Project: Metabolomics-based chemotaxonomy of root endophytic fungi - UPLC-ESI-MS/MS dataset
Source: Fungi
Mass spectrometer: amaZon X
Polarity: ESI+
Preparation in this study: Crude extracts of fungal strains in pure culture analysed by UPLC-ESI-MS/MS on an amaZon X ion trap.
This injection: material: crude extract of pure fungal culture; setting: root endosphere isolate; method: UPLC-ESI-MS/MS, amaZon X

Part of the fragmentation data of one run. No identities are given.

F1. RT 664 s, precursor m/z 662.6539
m/z | norm. int.
217.9448 | 11.9
335.9611 | 92.4
336.9475 | 11.1
337.9976 | 3.9
349.9726 | 3.7
353.9698 | 5.2
366.8657 | 2.7
434.9886 | 3.9
449.0652 | 33.8
450.0435 | 7.0
477.1375 | 2.7
535.1242 | 6.4
536.1321 | 3.6
543.2245 | 5.5
544.2474 | 4.6
549.1527 | 100.0
550.1611 | 21.6
551.0284 | 3.5
577.1736 | 3.6
578.1733 | 3.2
618.2860 | 2.9
622.3611 | 2.9

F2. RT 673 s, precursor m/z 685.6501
m/z | norm. int.
195.9917 | 2.6
210.1060 | 5.0
214.0452 | 3.8
331.8967 | 2.4
431.0124 | 2.8
437.8028 | 2.5
556.2094 | 5.8
562.2117 | 3.9
639.9846 | 4.0
640.2840 | 44.3
641.0286 | 3.8
641.2850 | 11.7
648.6377 | 11.7
649.7427 | 3.8
660.3195 | 5.2
661.6468 | 5.6
665.9303 | 4.2
666.6062 | 100.0
667.1014 | 2.4
667.6182 | 39.5
667.8336 | 11.3
668.6022 | 4.0

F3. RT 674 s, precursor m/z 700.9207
m/z | norm. int.
282.1396 | 5.0
503.0277 | 2.5
503.2092 | 2.8
646.5756 | 3.5
647.6508 | 2.9
654.3661 | 3.6
655.2931 | 2.9
664.6260 | 16.3
665.5172 | 7.1
682.5989 | 100.0
683.0633 | 4.3
683.6247 | 45.5
684.6295 | 9.2

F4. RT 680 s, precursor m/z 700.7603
m/z | norm. int.
195.9628 | 2.6
209.9452 | 6.4
213.9603 | 3.4
265.1970 | 2.3
282.1984 | 6.4
445.0255 | 2.7
458.8614 | 4.4
503.1915 | 7.0
646.8209 | 3.7
647.5724 | 5.1
654.3224 | 71.3
655.2874 | 28.2
656.2751 | 9.1
657.2556 | 2.6
664.5746 | 19.5
665.7419 | 3.9
677.5261 | 2.2
681.5367 | 4.5
682.6138 | 100.0
683.5637 | 46.9
684.5811 | 17.8
686.4281 | 2.0

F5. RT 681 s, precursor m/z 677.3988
m/z | norm. int.
217.9897 | 8.6
232.0236 | 4.3
250.0250 | 2.4
336.0169 | 56.3
337.0058 | 15.8
350.0405 | 25.3
350.9816 | 8.5
354.0208 | 7.5
368.0707 | 3.2
369.1084 | 2.3
449.0417 | 11.1
450.0411 | 4.1
463.0554 | 24.8
464.0819 | 6.7
481.0957 | 12.2
549.2244 | 42.4
550.2139 | 8.9
551.1598 | 3.3
563.2017 | 100.0
564.2413 | 21.1
565.2117 | 3.6
595.2009 | 4.3

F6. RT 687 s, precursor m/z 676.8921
m/z | norm. int.
218.0368 | 10.9
232.0284 | 5.7
236.0287 | 3.4
249.9916 | 2.0
336.0108 | 78.4
337.0071 | 14.6
337.9710 | 2.9
350.0279 | 45.0
351.0109 | 11.0
353.9543 | 12.5
355.0095 | 3.2
368.0247 | 6.0
449.0751 | 14.8
463.0939 | 29.7
464.0789 | 5.6
465.1942 | 2.4
549.1820 | 45.0
550.2102 | 10.3
563.2025 | 100.0
564.1635 | 27.1
565.2025 | 3.2
576.1979 | 2.2

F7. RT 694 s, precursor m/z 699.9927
m/z | norm. int.
196.0552 | 4.3
210.0469 | 10.6
213.9776 | 4.6
228.0627 | 2.9
441.0084 | 2.4
646.5616 | 3.8
653.8525 | 3.5
654.3223 | 100.0
655.2931 | 32.9
656.3275 | 5.3
664.6223 | 7.8
665.4929 | 2.1
680.5378 | 2.5
682.6315 | 50.7
683.5931 | 19.3

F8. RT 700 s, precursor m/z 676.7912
m/z | norm. int.
335.9187 | 57.9
336.9945 | 18.0
350.0610 | 34.0
351.1006 | 6.4
353.9626 | 16.8
368.1466 | 11.7
396.1284 | 6.7
439.8678 | 6.0
448.9613 | 18.9
461.0482 | 19.0
463.0407 | 25.7
464.0208 | 6.1
549.1655 | 39.1
550.1418 | 13.1
563.2119 | 100.0
564.1877 | 25.8
597.2341 | 13.6
598.2082 | 7.8
599.2282 | 6.1
633.3460 | 12.3
635.3668 | 5.8
658.3589 | 6.5

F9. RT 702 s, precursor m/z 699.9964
m/z | norm. int.
210.0437 | 3.1
282.1538 | 5.1
646.5352 | 4.1
647.5472 | 2.0
653.8697 | 2.9
654.3302 | 19.0
655.3080 | 6.3
664.6122 | 16.5
665.5798 | 6.7
682.6097 | 100.0
683.6171 | 43.8

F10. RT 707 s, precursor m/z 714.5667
m/z | norm. int.
421.2934 | 5.8
433.1657 | 17.4
434.1332 | 10.6
435.0486 | 8.3
458.0859 | 6.2
474.9623 | 5.8
476.1469 | 9.1
525.0220 | 8.5
533.2277 | 7.9
640.3066 | 42.0
641.4406 | 24.6
668.2258 | 18.8
668.4235 | 14.8
669.2971 | 14.8
688.5226 | 11.2
694.9386 | 6.8
695.3141 | 9.6
695.5470 | 14.3
696.3608 | 100.0
696.6097 | 7.2
697.3627 | 33.0
697.7346 | 6.8

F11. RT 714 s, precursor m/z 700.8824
m/z | norm. int.
282.1512 | 4.1
646.5464 | 4.5
664.6367 | 14.7
665.6878 | 6.7
682.6271 | 100.0
683.5982 | 48.6
684.5417 | 7.8

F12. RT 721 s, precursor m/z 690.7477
m/z | norm. int.
217.9924 | 5.9
232.0280 | 10.6
233.0607 | 2.5
249.9951 | 3.7
336.0368 | 41.4
337.0316 | 8.3
350.0235 | 83.7
351.0331 | 16.1
351.9799 | 2.6
354.0064 | 5.5
368.0345 | 10.4
463.0551 | 21.1
464.1179 | 7.3
477.0871 | 14.1
481.1248 | 2.2
563.2008 | 100.0
564.2095 | 20.6
565.1158 | 3.0
577.2200 | 45.9
578.2336 | 15.9

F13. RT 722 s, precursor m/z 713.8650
m/z | norm. int.
210.0525 | 17.1
211.0332 | 3.5
213.9872 | 3.0
227.9924 | 7.0
441.0356 | 2.4
541.2246 | 3.7
640.3625 | 3.4
668.3350 | 100.0
669.2512 | 32.8
670.2845 | 4.7

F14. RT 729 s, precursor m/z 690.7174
m/z | norm. int.
217.9924 | 5.8
232.0193 | 17.5
250.0471 | 4.3
335.9861 | 53.4
337.0048 | 5.8
337.9449 | 3.3
349.9870 | 96.1
350.9991 | 21.2
352.0699 | 3.9
354.0140 | 4.2
368.0218 | 11.7
369.0747 | 2.9
463.0878 | 29.4
464.1086 | 5.2
477.0907 | 15.0
478.0585 | 4.8
563.2025 | 100.0
564.1813 | 26.7
565.2545 | 5.0
577.2188 | 66.6
578.2164 | 20.2
646.3277 | 5.4

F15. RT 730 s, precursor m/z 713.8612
m/z | norm. int.
210.0635 | 16.6
214.1124 | 2.2
228.0096 | 5.6
455.1344 | 3.0
542.2279 | 3.8
640.3187 | 2.4
668.3041 | 100.0
669.3117 | 37.5
670.3666 | 5.2

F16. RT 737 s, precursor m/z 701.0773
m/z | norm. int.
282.1030 | 3.9
634.7190 | 2.3
646.4857 | 4.1
654.3071 | 2.0
664.5698 | 16.7
665.6318 | 7.3
682.6348 | 100.0
683.5934 | 51.4
684.5987 | 7.4

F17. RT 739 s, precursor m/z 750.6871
m/z | norm. int.
210.0561 | 2.6
313.1804 | 2.5
372.0766 | 2.1
493.0375 | 2.5
496.2581 | 3.4
533.2726 | 2.2
626.3342 | 2.0
640.3882 | 2.1
667.6328 | 6.8
668.3414 | 100.0
669.3562 | 42.7
670.2712 | 8.5
690.3455 | 3.4
693.3473 | 2.3
709.3223 | 7.3
710.3545 | 3.0
730.7745 | 2.1
732.2124 | 2.3
734.5248 | 3.5

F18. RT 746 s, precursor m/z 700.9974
m/z | norm. int.
282.0805 | 2.9
646.5322 | 6.9
647.5892 | 2.5
664.5936 | 14.9
665.5570 | 8.9
682.6117 | 100.0
683.5819 | 48.6
684.5346 | 12.3

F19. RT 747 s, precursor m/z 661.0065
m/z | norm. int.
240.8653 | 4.2
378.1148 | 11.2
380.0972 | 100.0
381.1643 | 29.5
382.0941 | 10.4
408.0845 | 5.1
409.1781 | 6.2
438.2104 | 5.1
440.3030 | 5.3
454.1651 | 3.6
466.0217 | 3.7
495.1990 | 9.2
523.2380 | 8.4
537.1154 | 4.3
575.2109 | 6.8
599.2998 | 6.5
615.3069 | 6.1
641.2878 | 6.7
642.2536 | 5.9
643.5399 | 7.2
644.5096 | 6.0
645.3128 | 4.2

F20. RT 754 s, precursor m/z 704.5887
m/z | norm. int.
210.0188 | 2.1
231.9987 | 9.5
232.9823 | 3.4
250.0063 | 5.8
349.9841 | 72.3
351.0188 | 18.3
352.0002 | 3.1
365.0739 | 3.1
367.9460 | 9.4
477.1644 | 12.0
478.1183 | 10.9
495.0983 | 2.3
575.3657 | 2.2
577.2133 | 100.0
578.2559 | 21.1
579.2059 | 3.8
591.2654 | 3.1
593.2748 | 2.2
648.5337 | 2.2
666.5549 | 10.7
684.6162 | 33.4
685.6143 | 11.8

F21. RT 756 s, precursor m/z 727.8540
m/z | norm. int.
209.9875 | 24.3
211.0573 | 2.7
228.0292 | 12.3
449.0687 | 5.2
455.1235 | 6.1
456.0543 | 3.7
472.8136 | 3.0
555.2043 | 7.1
555.9982 | 2.5
557.2659 | 2.6
601.4160 | 2.3
608.2411 | 3.2
654.3991 | 4.4
656.5764 | 2.9
680.8376 | 2.7
681.2982 | 4.8
682.3210 | 100.0
683.3347 | 38.0
684.3309 | 6.0
703.4167 | 4.6
708.5058 | 4.2
709.4373 | 3.0

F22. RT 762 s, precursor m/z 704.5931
m/z | norm. int.
231.9657 | 14.7
233.0231 | 2.9
249.9959 | 3.4
350.0154 | 91.7
351.0179 | 15.9
351.9553 | 2.4
367.9702 | 12.7
477.0991 | 22.2
478.1404 | 5.8
577.2335 | 100.0
578.2523 | 24.8
579.2006 | 3.4
684.6680 | 11.5
685.5649 | 4.1

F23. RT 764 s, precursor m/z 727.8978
m/z | norm. int.
210.0171 | 20.9
211.0641 | 3.5
227.9937 | 4.8
455.0762 | 3.6
473.0254 | 3.8
555.2009 | 6.3
556.2017 | 2.8
682.3533 | 100.0
682.9651 | 2.9
683.3284 | 42.7
684.3739 | 3.0

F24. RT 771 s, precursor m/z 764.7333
m/z | norm. int.
227.9680 | 4.3
331.9592 | 3.5
466.2791 | 2.8
468.0249 | 4.4
539.5856 | 3.8
583.8029 | 3.1
675.4347 | 2.6
682.3368 | 100.0
682.8848 | 2.5
683.3077 | 32.4
683.9732 | 5.3
684.2719 | 11.2
702.5254 | 3.3
702.7709 | 4.2
703.2958 | 5.2
704.5493 | 3.5
705.4791 | 3.4
706.6077 | 7.8
709.3082 | 2.8
718.4080 | 4.5
720.6462 | 2.6
746.3375 | 5.3

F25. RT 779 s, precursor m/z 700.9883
m/z | norm. int.
282.1265 | 5.1
400.1989 | 2.6
646.6976 | 2.0
647.4701 | 3.4
664.5359 | 13.9
664.6920 | 2.4
665.6537 | 7.7
666.7388 | 2.3
682.6252 | 100.0
683.5690 | 46.5
684.6011 | 7.7

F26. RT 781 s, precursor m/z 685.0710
m/z | norm. int.
282.1555 | 5.2
426.2704 | 2.4
648.6573 | 5.5
666.6125 | 100.0
667.6175 | 48.8
668.6050 | 11.7

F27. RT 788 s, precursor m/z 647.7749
m/z | norm. int.
234.9049 | 7.6
264.1155 | 4.8
272.9113 | 7.1
291.0449 | 8.0
328.9775 | 24.9
329.9905 | 4.9
344.2095 | 5.5
347.0208 | 23.6
367.1076 | 7.3
385.0507 | 52.9
386.0408 | 11.9
402.9711 | 5.3
440.7334 | 9.4
441.0820 | 100.0
442.0619 | 32.1
442.9612 | 6.1
451.2950 | 4.6
458.9906 | 5.3
535.3099 | 4.7
591.3608 | 39.2
592.3322 | 15.9
593.3318 | 7.5

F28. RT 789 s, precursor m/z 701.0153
m/z | norm. int.
282.1248 | 5.8
646.5085 | 2.2
664.5669 | 11.4
665.4909 | 5.9
682.6018 | 100.0
683.5967 | 38.8
684.6321 | 11.0

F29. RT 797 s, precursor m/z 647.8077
m/z | norm. int.
234.8899 | 11.8
235.8304 | 6.9
273.0548 | 5.2
290.9586 | 12.2
328.9531 | 19.7
346.9896 | 25.1
385.0410 | 35.4
385.9147 | 4.9
422.0885 | 4.1
440.7420 | 7.9
441.0803 | 100.0
441.8136 | 7.6
442.0695 | 19.7
442.9690 | 6.8
479.0760 | 4.5
535.2555 | 11.8
536.1981 | 7.7
591.2642 | 32.2
592.3721 | 34.6
593.3909 | 6.4
617.2567 | 3.5
629.2553 | 4.7

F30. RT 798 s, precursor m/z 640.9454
m/z | norm. int.
283.1206 | 100.0
284.0246 | 8.7
372.0536 | 14.9
384.8967 | 15.3
414.9592 | 15.7
415.1504 | 14.1
426.9919 | 6.0
438.9593 | 15.0
483.2722 | 15.2
520.1470 | 11.7
525.2096 | 7.6
569.2407 | 8.9
575.1783 | 6.7
578.2722 | 11.5
579.1783 | 25.2
581.2713 | 9.3
595.3034 | 18.0
606.3973 | 9.9
610.5538 | 10.6
622.3663 | 12.9
623.5215 | 8.8
624.5663 | 6.5

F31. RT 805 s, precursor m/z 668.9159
m/z | norm. int.
283.1043 | 88.4
284.1485 | 16.8
311.1237 | 100.0
312.1328 | 21.5
353.8983 | 2.3
386.1552 | 2.6
521.2421 | 2.2
607.3566 | 2.4
632.5533 | 3.5
636.1990 | 3.2
652.4279 | 2.1
652.6964 | 2.0

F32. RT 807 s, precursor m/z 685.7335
m/z | norm. int.
264.1489 | 2.7
282.0703 | 3.4
387.9510 | 3.5
388.9298 | 2.5
404.9098 | 2.6
405.9337 | 15.0
426.1536 | 3.5
439.0530 | 3.0
453.9412 | 2.4
605.3246 | 2.1
619.4987 | 3.1
630.3981 | 2.2
630.6591 | 3.0
648.5186 | 7.4
649.4555 | 3.7
650.7098 | 4.5
651.3524 | 3.9
658.3032 | 2.6
666.5966 | 100.0
667.6295 | 62.1
668.5877 | 13.4
669.5403 | 2.7

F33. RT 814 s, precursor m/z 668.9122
m/z | norm. int.
271.9906 | 18.6
280.3341 | 15.8
283.0432 | 85.1
284.1776 | 19.1
311.1564 | 100.0
331.0529 | 15.2
333.0527 | 18.3
362.9273 | 22.4
376.9905 | 27.4
382.1474 | 25.9
396.1154 | 29.8
410.0532 | 23.1
412.0540 | 43.0
420.0221 | 21.7
483.1182 | 13.2
499.1783 | 16.6
527.0582 | 26.6
550.2725 | 17.5
587.0839 | 19.5
623.1184 | 37.1
650.6160 | 19.1
652.5842 | 23.7

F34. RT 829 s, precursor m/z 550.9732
m/z | norm. int.
194.0516 | 3.6
296.2089 | 6.9
298.1893 | 100.0
299.0969 | 19.0
299.2994 | 18.4
326.2089 | 7.7
341.1461 | 3.5
468.2715 | 4.6
531.3652 | 5.1
532.2084 | 3.6

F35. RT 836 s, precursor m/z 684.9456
m/z | norm. int.
209.8030 | 2.9
282.1793 | 2.8
283.1644 | 9.9
303.1159 | 4.0
405.9082 | 6.0
414.9489 | 5.3
426.2388 | 3.0
428.9594 | 2.8
513.1957 | 6.8
515.2087 | 4.8
579.5217 | 4.8
601.1785 | 2.9
623.4281 | 3.2
630.3345 | 3.5
630.6088 | 3.8
648.5308 | 14.9
666.6647 | 100.0
667.1296 | 5.0
667.5345 | 65.6
668.0850 | 4.3
668.5425 | 16.1
683.3073 | 6.8

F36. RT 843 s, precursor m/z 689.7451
m/z | norm. int.
209.0508 | 15.3
263.8338 | 16.6
283.0848 | 26.1
287.0534 | 45.4
405.9774 | 43.7
407.1738 | 39.8
408.9896 | 20.3
456.1152 | 41.4
491.0524 | 29.5
503.1138 | 69.5
505.1456 | 11.1
522.2457 | 44.1
557.3035 | 46.7
559.5220 | 33.9
577.4283 | 19.3
607.3035 | 18.2
608.1952 | 41.4
621.4042 | 14.8
621.5576 | 16.5
622.3367 | 100.0
629.3379 | 60.5
643.0949 | 36.0

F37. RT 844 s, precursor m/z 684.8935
m/z | norm. int.
308.9594 | 8.9
383.1156 | 4.6
405.9132 | 15.4
406.1741 | 10.9
415.0385 | 7.3
460.2095 | 5.4
502.9648 | 7.2
513.2014 | 4.6
535.3972 | 4.6
597.1083 | 7.0
598.1779 | 7.0
601.6167 | 5.3
602.0856 | 6.4
615.4245 | 15.3
617.4144 | 8.6
641.2723 | 4.6
648.6624 | 5.0
666.6052 | 100.0
667.3956 | 38.3
667.7166 | 44.8
668.2484 | 11.1
668.5128 | 10.2

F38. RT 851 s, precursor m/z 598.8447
m/z | norm. int.
209.0208 | 7.8
260.9573 | 7.7
261.2421 | 25.0
261.9266 | 7.7
263.0132 | 15.6
264.0460 | 50.9
311.0222 | 46.9
371.0671 | 67.9
399.0854 | 36.1
419.1472 | 16.4
419.7409 | 30.1
421.0848 | 17.8
436.2408 | 10.4
475.9906 | 32.7
506.4268 | 7.8
517.1781 | 30.1
517.9276 | 9.0
518.2349 | 92.7
561.3342 | 31.7
580.3933 | 20.2
582.0204 | 10.7
582.4271 | 100.0

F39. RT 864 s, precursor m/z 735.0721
m/z | norm. int.
385.1127 | 31.2
386.1298 | 4.8
501.1960 | 73.6
502.1760 | 32.0
503.2093 | 6.0
515.1623 | 5.1
516.1188 | 2.4
517.2698 | 4.3
519.1859 | 50.5
520.1884 | 18.0
521.2418 | 3.3
533.2064 | 5.1
635.1155 | 2.7
635.3642 | 2.7
636.3396 | 2.3
652.5013 | 2.5
653.3180 | 100.0
653.9653 | 11.3
654.2803 | 37.1
655.2655 | 7.2
731.5781 | 3.2
733.5640 | 2.4

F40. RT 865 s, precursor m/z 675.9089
m/z | norm. int.
283.0760 | 8.8
284.9236 | 7.0
377.1161 | 6.7
388.9630 | 73.9
418.9950 | 45.5
420.0067 | 9.8
420.9905 | 9.7
449.1165 | 5.6
479.1925 | 8.5
491.1156 | 10.4
502.1961 | 6.1
507.1786 | 7.4
516.0849 | 5.4
523.2093 | 9.9
541.2032 | 100.0
542.3407 | 17.0
543.1781 | 5.7
543.4009 | 7.8
595.3657 | 8.1
597.1804 | 7.6
645.4924 | 5.2
657.3239 | 16.9

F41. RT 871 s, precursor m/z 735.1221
m/z | norm. int.
285.8347 | 22.3
305.0530 | 34.6
350.2096 | 20.4
384.9905 | 22.9
386.9599 | 30.3
421.9595 | 15.4
451.1218 | 29.9
469.0533 | 26.7
502.0497 | 30.9
502.2134 | 56.1
514.8081 | 17.8
519.2098 | 25.7
521.0990 | 23.3
599.2096 | 17.1
629.3034 | 14.6
636.2410 | 39.0
651.9903 | 15.8
653.7445 | 19.3
654.1181 | 40.8
655.0390 | 23.6
668.4926 | 23.9
733.4397 | 100.0

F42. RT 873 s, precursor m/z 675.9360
m/z | norm. int.
236.0220 | 45.9
257.0206 | 7.2
389.8653 | 12.2
396.1804 | 47.6
418.9281 | 100.0
449.0529 | 19.8
452.9265 | 5.7
462.3969 | 12.4
537.3987 | 7.9
541.9554 | 4.0
545.2404 | 27.5
555.3651 | 13.0
559.0535 | 8.5
563.1472 | 33.3
587.4594 | 18.5
593.2982 | 5.2
595.4594 | 22.5
610.4412 | 33.1
620.1151 | 5.2
641.2701 | 8.5
658.9902 | 7.2
674.3408 | 66.7

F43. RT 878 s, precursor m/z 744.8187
m/z | norm. int.
215.0218 | 4.7
607.2556 | 24.5
608.3130 | 10.2
609.4270 | 2.6
663.3661 | 100.0
664.3233 | 92.6
665.4452 | 28.0
666.4314 | 3.0
675.4282 | 4.3
676.3245 | 4.2
676.5045 | 2.2

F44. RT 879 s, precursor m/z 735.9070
m/z | norm. int.
533.1945 | 2.9
534.1842 | 2.8
635.1915 | 4.0
653.3388 | 100.0
654.3359 | 57.2
655.2976 | 19.4

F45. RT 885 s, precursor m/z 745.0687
m/z | norm. int.
607.3246 | 12.6
608.3492 | 7.7
663.3796 | 100.0
664.3676 | 40.5
665.3397 | 7.2

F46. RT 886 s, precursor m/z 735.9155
m/z | norm. int.
236.1387 | 7.0
236.9277 | 3.9
274.0222 | 5.5
454.1499 | 5.1
455.3437 | 6.6
480.1483 | 4.7
481.2094 | 4.9
503.1784 | 6.1
534.1058 | 8.3
595.1155 | 4.7
607.3658 | 4.3
636.3041 | 6.1
653.3810 | 27.3
653.8947 | 8.6
654.3306 | 100.0
655.0443 | 9.3
655.4211 | 46.1
655.9725 | 5.6
656.3940 | 7.8
674.5218 | 7.9
699.3036 | 5.7
733.4084 | 8.2

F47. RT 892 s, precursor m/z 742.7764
m/z | norm. int.
607.3029 | 11.0
608.2829 | 12.0
663.3544 | 100.0
664.3699 | 42.8
665.3585 | 2.3

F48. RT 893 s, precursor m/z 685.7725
m/z | norm. int.
314.1151 | 43.7
359.0521 | 18.6
403.0533 | 50.9
459.1118 | 8.1
485.1158 | 92.0
487.0219 | 78.5
489.2370 | 11.6
515.1462 | 31.6
573.2086 | 14.8
579.2408 | 100.0
600.3048 | 45.2
603.3660 | 37.8
616.1470 | 53.0
622.3351 | 22.1
629.2716 | 32.7
638.5846 | 31.4
666.1801 | 24.4
666.5884 | 27.7
667.5845 | 9.7
668.5221 | 34.4
669.1160 | 89.3
671.3336 | 39.6

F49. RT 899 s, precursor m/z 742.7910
m/z | norm. int.
552.2454 | 2.6
607.3000 | 9.9
608.2819 | 11.6
609.2787 | 3.1
663.3614 | 100.0
664.3600 | 38.5
665.3906 | 6.0

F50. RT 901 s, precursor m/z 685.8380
m/z | norm. int.
275.0525 | 32.6
411.0884 | 41.4
429.1231 | 29.6
430.1475 | 36.1
432.8966 | 22.9
441.0832 | 17.3
444.1766 | 15.5
452.0219 | 25.9
458.7665 | 52.0
477.0003 | 46.8
515.0836 | 15.7
517.3965 | 24.0
528.1473 | 28.7
531.3342 | 21.8
542.3105 | 15.6
599.2415 | 45.7
611.1785 | 54.9
616.4963 | 62.5
640.0847 | 59.8
650.5549 | 31.8
666.4786 | 100.0
669.4285 | 26.9

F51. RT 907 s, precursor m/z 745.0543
m/z | norm. int.
315.9592 | 2.8
360.0526 | 4.6
399.0901 | 3.0
551.3037 | 2.5
575.2413 | 2.2
607.3041 | 8.9
608.2933 | 20.8
609.2722 | 11.8
610.4293 | 2.1
613.2415 | 2.2
615.1478 | 3.2
663.3477 | 46.5
663.7994 | 4.3
664.3313 | 100.0
665.4354 | 25.4
666.3950 | 6.5
667.3185 | 15.3
669.2091 | 2.2
725.5338 | 5.2
728.4650 | 2.7

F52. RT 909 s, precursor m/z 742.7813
m/z | norm. int.
355.1781 | 2.2
463.0643 | 2.6
551.2424 | 2.7
579.3346 | 2.3
607.3243 | 12.0
608.2589 | 9.1
608.6149 | 3.0
659.4282 | 4.8
661.1476 | 2.9
663.3389 | 100.0
663.5721 | 10.6
664.3954 | 49.7
665.3759 | 2.0
678.9984 | 3.0
682.5539 | 3.1
683.4904 | 3.1
705.5844 | 2.7
715.4485 | 3.3
740.8656 | 3.4

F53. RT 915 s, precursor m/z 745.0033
m/z | norm. int.
459.9655 | 4.5
461.0841 | 4.7
551.4647 | 5.3
552.1448 | 9.3
573.4280 | 4.6
607.9923 | 5.0
608.1801 | 6.9
609.2534 | 6.0
609.4998 | 7.1
619.2419 | 5.1
659.3035 | 5.8
660.1469 | 6.7
660.9284 | 12.0
663.4070 | 7.9
663.8680 | 7.7
664.3226 | 100.0
664.8568 | 7.9
665.3032 | 28.4
667.3185 | 16.5
708.1476 | 5.2
720.3336 | 5.5
728.4496 | 7.1

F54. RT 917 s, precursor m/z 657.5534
m/z | norm. int.
279.9288 | 37.5
280.9495 | 43.8
321.0536 | 82.2
321.9277 | 24.5
330.0533 | 54.1
374.3346 | 43.0
401.1155 | 20.8
413.7446 | 68.0
459.0537 | 23.2
475.3348 | 46.1
501.1010 | 40.5
504.1498 | 64.2
545.3431 | 76.6
547.2839 | 100.0
547.6025 | 19.6
552.3965 | 30.8
574.3695 | 38.3
578.7406 | 53.6
618.5216 | 48.5
626.3655 | 48.8
638.9323 | 79.8
641.3637 | 22.5

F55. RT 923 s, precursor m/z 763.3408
m/z | norm. int.
277.9283 | 2.6
396.9872 | 2.9
413.0906 | 26.7
414.0889 | 11.5
529.2576 | 72.8
530.1840 | 27.2
530.3820 | 5.4
531.2742 | 4.4
543.2224 | 4.1
544.0955 | 3.2
545.2196 | 7.6
545.9973 | 4.9
546.7852 | 4.4
547.2392 | 44.1
548.2526 | 22.3
549.1816 | 2.9
561.2302 | 3.3
562.3274 | 3.5
663.1926 | 3.2
681.3726 | 100.0
682.3752 | 51.3
683.2910 | 6.7

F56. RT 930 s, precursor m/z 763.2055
m/z | norm. int.
256.9271 | 8.5
335.0844 | 11.4
413.0618 | 6.1
414.0218 | 13.4
448.9905 | 11.6
529.4031 | 26.6
530.3286 | 12.0
530.4899 | 6.0
531.2225 | 20.6
544.9594 | 17.0
548.3686 | 8.1
561.6595 | 19.6
605.3654 | 10.8
621.3882 | 19.0
643.3964 | 6.7
681.3110 | 23.6
682.3083 | 100.0
683.3273 | 20.5
717.4302 | 16.4
728.4277 | 6.8
745.3054 | 10.7
761.6399 | 10.9

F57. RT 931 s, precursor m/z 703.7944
m/z | norm. int.
256.0219 | 50.0
314.6572 | 20.8
362.1778 | 24.9
363.9280 | 48.9
381.2093 | 24.2
388.8969 | 22.9
389.1428 | 23.5
389.9905 | 44.6
452.2274 | 36.9
463.2718 | 23.6
476.9904 | 23.6
490.2093 | 35.8
548.3344 | 60.8
553.2719 | 38.2
569.2748 | 40.5
577.0227 | 43.0
577.2101 | 26.8
659.4075 | 100.0
661.2096 | 29.6
672.4232 | 34.3
674.5938 | 46.2
685.4169 | 83.0

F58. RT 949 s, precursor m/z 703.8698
m/z | norm. int.
260.1762 | 7.0
263.0961 | 36.5
285.1779 | 12.6
311.2404 | 23.4
341.9281 | 20.0
350.0511 | 6.8
378.1152 | 13.4
418.9068 | 100.0
419.9286 | 10.4
420.8965 | 12.4
465.1145 | 5.7
531.2090 | 19.9
562.5228 | 10.4
563.2400 | 5.5
569.2875 | 91.1
570.4163 | 19.0
601.3972 | 26.0
619.1777 | 7.8
621.3899 | 34.7
622.4288 | 13.9
685.1105 | 33.3
686.4288 | 20.2

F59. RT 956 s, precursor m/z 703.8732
m/z | norm. int.
237.0513 | 21.9
258.7406 | 32.0
340.8967 | 28.1
412.0219 | 71.2
418.9590 | 80.7
422.3033 | 100.0
453.1463 | 36.5
520.3339 | 31.8
545.3966 | 21.4
569.2716 | 26.7
578.1815 | 50.7
614.4930 | 20.9
622.2413 | 48.2
623.4591 | 26.0
625.3969 | 78.8
672.5538 | 49.7
673.2711 | 19.9
673.6210 | 30.7
682.3040 | 24.3
684.4603 | 22.5
685.4903 | 84.1
703.8656 | 55.8

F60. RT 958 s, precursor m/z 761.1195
m/z | norm. int.
415.1047 | 2.4
480.2159 | 7.2
482.2813 | 7.1
501.1925 | 2.3
529.2408 | 2.8
561.1605 | 6.2
562.1600 | 3.1
639.4908 | 2.2
656.5847 | 2.4
662.8968 | 2.2
672.4362 | 11.1
673.5213 | 7.4
680.8608 | 10.7
681.3739 | 100.0
681.9211 | 5.7
682.3563 | 36.8
683.2419 | 4.4
683.4424 | 2.7
697.4282 | 2.5
699.4284 | 2.1
743.5015 | 4.2
759.3541 | 3.3

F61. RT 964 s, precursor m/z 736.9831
m/z | norm. int.
236.0532 | 41.7
259.1140 | 7.1
276.1453 | 11.8
280.0994 | 9.2
456.1404 | 100.0
456.2598 | 16.0
457.2032 | 20.6
474.2289 | 47.7
475.2708 | 22.6
480.1836 | 49.1
481.1906 | 19.7
498.2520 | 7.9
510.3695 | 8.9
538.3964 | 56.8
539.2792 | 13.2
539.5723 | 11.5
540.3177 | 10.8
556.3192 | 44.3
556.5164 | 12.7
558.4318 | 18.2
574.3802 | 19.5
574.6272 | 9.2

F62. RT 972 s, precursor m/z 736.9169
m/z | norm. int.
235.9988 | 19.8
280.0634 | 8.2
281.0972 | 3.9
284.0844 | 5.0
294.0974 | 4.0
456.2294 | 100.0
457.2553 | 30.2
474.1745 | 43.0
475.2813 | 16.9
480.1696 | 43.5
481.1175 | 11.2
498.2139 | 9.0
511.4662 | 3.8
538.3548 | 20.1
539.3115 | 4.1
556.3691 | 22.5
557.2568 | 5.8
559.2653 | 10.7
574.2026 | 7.7
615.2074 | 5.1
654.3052 | 3.7
735.3052 | 4.2

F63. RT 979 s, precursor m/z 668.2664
m/z | norm. int.
286.8679 | 2.1
581.2089 | 2.0
586.3251 | 37.4
586.8409 | 3.9
587.3192 | 100.0
588.3337 | 15.4
589.3883 | 4.7
